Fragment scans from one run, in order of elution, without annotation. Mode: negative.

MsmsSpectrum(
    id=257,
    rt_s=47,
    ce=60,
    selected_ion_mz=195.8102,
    peaks=[
    (61.9869,18),
    (103.9188,100)
]
)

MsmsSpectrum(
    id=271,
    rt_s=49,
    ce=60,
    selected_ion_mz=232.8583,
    peaks=[
    (61.9868,20),
    (68.8770,15),
    (76.5582,15),
    (78.2710,15),
    (92.3421,26),
    (99.9243,100),
    (108.4932,16),
    (143.5789,15),
    (164.4271,15),
    (214.3476,15)
]
)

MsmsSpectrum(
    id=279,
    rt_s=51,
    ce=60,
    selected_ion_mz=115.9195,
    peaks=[
    (99.9243,100)
]
)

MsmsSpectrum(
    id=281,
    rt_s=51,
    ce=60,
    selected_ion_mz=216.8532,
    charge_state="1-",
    peaks=[
    (61.9869,100),
    (99.9246,29),
    (124.8900,97)
]
)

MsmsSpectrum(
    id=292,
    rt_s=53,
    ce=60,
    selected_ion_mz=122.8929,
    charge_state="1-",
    peaks=[
    (59.7380,18),
    (66.7060,24),
    (67.8647,21),
    (74.3074,20),
    (79.4950,20),
    (83.9668,20),
    (87.9239,100),
    (92.3407,27)
]
)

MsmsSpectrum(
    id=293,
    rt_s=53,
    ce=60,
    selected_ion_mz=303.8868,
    peaks=[
    (58.0052,60),
    (65.6368,62),
    (92.3421,100),
    (279.3934,75)
]
)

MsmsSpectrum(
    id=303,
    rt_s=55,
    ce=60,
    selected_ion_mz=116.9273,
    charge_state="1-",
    peaks=[
    (99.9244,100),
    (100.9245,10),
    (116.9272,16)
]
)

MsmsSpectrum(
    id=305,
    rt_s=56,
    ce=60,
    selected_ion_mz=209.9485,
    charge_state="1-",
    peaks=[
    (61.9869,100)
]
)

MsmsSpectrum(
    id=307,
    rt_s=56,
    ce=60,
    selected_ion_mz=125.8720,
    peaks=[
    (65.0541,75),
    (79.4876,88),
    (84.6010,80),
    (90.1704,100)
]
)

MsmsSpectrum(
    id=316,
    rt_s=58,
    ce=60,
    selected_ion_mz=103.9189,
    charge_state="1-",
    peaks=[
    (50.3693,6),
    (51.4626,7),
    (61.9169,7),
    (63.5497,6),
    (63.5698,6),
    (76.8053,8),
    (87.9237,98),
    (103.9188,100)
]
)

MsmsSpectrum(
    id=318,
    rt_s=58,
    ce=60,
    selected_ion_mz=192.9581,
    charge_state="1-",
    peaks=[
    (61.9869,100)
]
)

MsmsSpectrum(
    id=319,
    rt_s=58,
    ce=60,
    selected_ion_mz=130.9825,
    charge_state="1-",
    peaks=[
    (61.9870,37),
    (74.9923,100),
    (75.9931,15),
    (102.9872,10)
]
)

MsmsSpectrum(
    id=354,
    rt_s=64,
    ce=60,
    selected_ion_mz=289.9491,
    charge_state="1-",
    peaks=[
    (61.9870,100),
    (102.9874,4)
]
)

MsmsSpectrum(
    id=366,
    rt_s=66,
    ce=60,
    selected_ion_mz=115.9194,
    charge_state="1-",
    peaks=[
    (99.9244,100),
    (102.9872,12)
]
)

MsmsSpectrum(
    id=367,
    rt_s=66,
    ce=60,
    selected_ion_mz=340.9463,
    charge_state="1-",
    peaks=[
    (92.3401,5),
    (102.9873,100),
    (130.9821,18)
]
)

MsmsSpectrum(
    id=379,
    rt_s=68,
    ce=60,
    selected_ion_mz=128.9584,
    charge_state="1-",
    peaks=[
    (61.9869,100)
]
)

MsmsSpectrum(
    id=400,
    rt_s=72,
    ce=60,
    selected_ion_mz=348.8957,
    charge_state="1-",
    peaks=[
    (61.9867,96),
    (84.0935,80),
    (104.1043,89),
    (118.0377,77),
    (128.8517,78),
    (134.1651,77),
    (157.8753,87),
    (237.8084,100),
    (257.3212,76),
    (260.1146,87)
]
)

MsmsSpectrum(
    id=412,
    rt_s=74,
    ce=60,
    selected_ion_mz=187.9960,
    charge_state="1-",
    peaks=[
    (61.9869,100),
    (141.8667,22),
    (159.8778,6)
]
)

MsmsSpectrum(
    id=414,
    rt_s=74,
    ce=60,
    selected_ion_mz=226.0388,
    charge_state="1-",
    peaks=[
    (79.9560,17),
    (80.9638,100)
]
)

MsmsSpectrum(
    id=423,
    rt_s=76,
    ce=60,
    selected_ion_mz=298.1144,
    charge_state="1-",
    peaks=[
    (78.9574,100),
    (79.9555,58),
    (80.1019,47),
    (106.1278,53)
]
)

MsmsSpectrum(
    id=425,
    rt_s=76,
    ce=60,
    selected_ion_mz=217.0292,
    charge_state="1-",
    peaks=[
    (57.9594,75),
    (59.0157,86),
    (68.0162,86),
    (108.0902,91),
    (166.0689,100)
]
)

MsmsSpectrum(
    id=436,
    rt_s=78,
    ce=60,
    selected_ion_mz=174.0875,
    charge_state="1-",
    peaks=[
    (83.0600,6),
    (131.0814,100)
]
)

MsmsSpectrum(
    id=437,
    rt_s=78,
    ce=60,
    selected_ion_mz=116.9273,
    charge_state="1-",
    peaks=[
    (99.9244,100),
    (100.9244,8),
    (116.9272,16)
]
)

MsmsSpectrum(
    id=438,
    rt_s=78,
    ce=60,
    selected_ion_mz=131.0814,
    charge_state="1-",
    peaks=[
    (53.1366,67),
    (73.5381,81),
    (77.8873,100),
    (85.8723,90),
    (117.1687,83),
    (123.7963,95),
    (128.1347,88)
]
)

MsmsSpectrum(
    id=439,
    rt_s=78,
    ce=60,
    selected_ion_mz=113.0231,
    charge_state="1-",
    peaks=[
    (51.4565,15),
    (55.0174,100),
    (57.0329,37),
    (62.1872,18),
    (85.0278,18)
]
)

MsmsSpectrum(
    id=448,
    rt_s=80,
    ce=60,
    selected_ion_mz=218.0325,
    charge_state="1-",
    peaks=[
    (53.2275,51),
    (56.3582,48),
    (79.9557,100),
    (92.3440,92),
    (102.8460,62)
]
)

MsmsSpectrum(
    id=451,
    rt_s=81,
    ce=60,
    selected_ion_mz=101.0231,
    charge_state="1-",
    peaks=[
    (55.0175,100),
    (64.0755,54),
    (84.0837,49)
]
)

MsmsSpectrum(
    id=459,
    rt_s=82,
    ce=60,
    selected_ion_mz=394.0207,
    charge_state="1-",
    peaks=[
    (51.1004,81),
    (60.4388,73),
    (67.3361,85),
    (78.9574,100),
    (92.3450,86),
    (116.2372,79),
    (192.2454,94)
]
)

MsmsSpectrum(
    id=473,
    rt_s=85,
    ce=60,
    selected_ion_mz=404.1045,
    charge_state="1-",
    peaks=[
    (61.9869,100)
]
)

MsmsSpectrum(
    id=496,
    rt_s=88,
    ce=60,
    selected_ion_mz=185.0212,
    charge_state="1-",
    peaks=[
    (78.9576,100),
    (110.9839,5)
]
)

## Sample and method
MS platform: Thermo Q Exactive Orbitrap
Run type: pooled QC
Sample: duration: 2 weeks; material: Feces; chromatography: Reversed phase; ACQUITY UPLC HSS T3 (100 x 2.1mm, 1.8um)
Dataset: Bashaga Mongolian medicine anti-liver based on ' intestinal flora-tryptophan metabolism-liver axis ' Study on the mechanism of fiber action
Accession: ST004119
